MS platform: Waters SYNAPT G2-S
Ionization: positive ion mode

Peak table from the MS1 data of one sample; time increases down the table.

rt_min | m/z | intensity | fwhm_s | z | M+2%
16.28 | 732.554 | 7.9e2 | 24 | - | -
16.28 | 792.672 | 6.8e2 | 20 | - | -
16.28 | 834.670 | 6.5e2 | 20 | - | -
16.28 | 225.198 | 5.4e2 | 32 | - | -
16.28 | 446.118 | 4.8e2 | 32 | - | -
16.34 | 614.177 | 2.4e3 | 41 | - | -
16.34 | 788.598 | 1.3e3 | 16 | - | -
16.34 | 758.553 | 1.2e3 | 46 | - | -
16.34 | 697.653 | 8.9e2 | 24 | - | -
16.34 | 290.175 | 7.9e2 | 173 | - | -
16.34 | 835.594 | 7.1e2 | 115 | - | -
16.34 | 811.587 | 7.0e2 | 63 | - | -
16.34 | 666.636 | 6.2e2 | 53 | - | -
16.34 | 760.594 | 5.5e2 | 63 | - | -
16.40 | 209.167 | 1.7e3 | 75 | - | -
16.40 | 227.182 | 1.0e3 | 61 | - | -
16.40 | 789.618 | 9.4e2 | 17 | - | -
16.40 | 429.238 | 9.1e2 | 153 | - | -
16.40 | 839.627 | 8.8e2 | 58 | - | -
16.40 | 834.738 | 8.2e2 | 46 | - | -
16.40 | 813.601 | 7.9e2 | 24 | - | -
16.40 | 775.590 | 7.7e2 | 24 | - | -
16.40 | 411.372 | 5.8e2 | 41 | - | -
16.40 | 746.553 | 5.4e2 | 46 | - | -
16.40 | 475.001 | 5.4e2 | 44 | - | -
16.40 | 225.160 | 5.3e2 | 41 | - | -
16.40 | 706.504 | 5.3e2 | 32 | - | -
16.40 | 495.435 | 4.7e2 | 49 | - | -
16.48 | 723.508 | 1.7e3 | 119 | - | -
16.48 | 607.388 | 1.3e3 | 193 | - | -
16.48 | 538.153 | 1.1e3 | 34 | - | -
16.48 | 813.622 | 1.0e3 | 74 | - | -
16.48 | 437.313 | 8.6e2 | 95 | - | -
16.48 | 765.673 | 7.5e2 | 36 | - | -
16.48 | 468.392 | 5.4e2 | 32 | - | -
16.48 | 570.455 | 5.3e2 | 17 | - | -
16.48 | 591.538 | 5.0e2 | 36 | - | -
16.48 | 833.644 | 4.9e2 | 37 | - | -
16.54 | 786.605 | 1.8e3 | 61 | - | -
16.54 | 273.169 | 1.5e3 | 41 | - | -
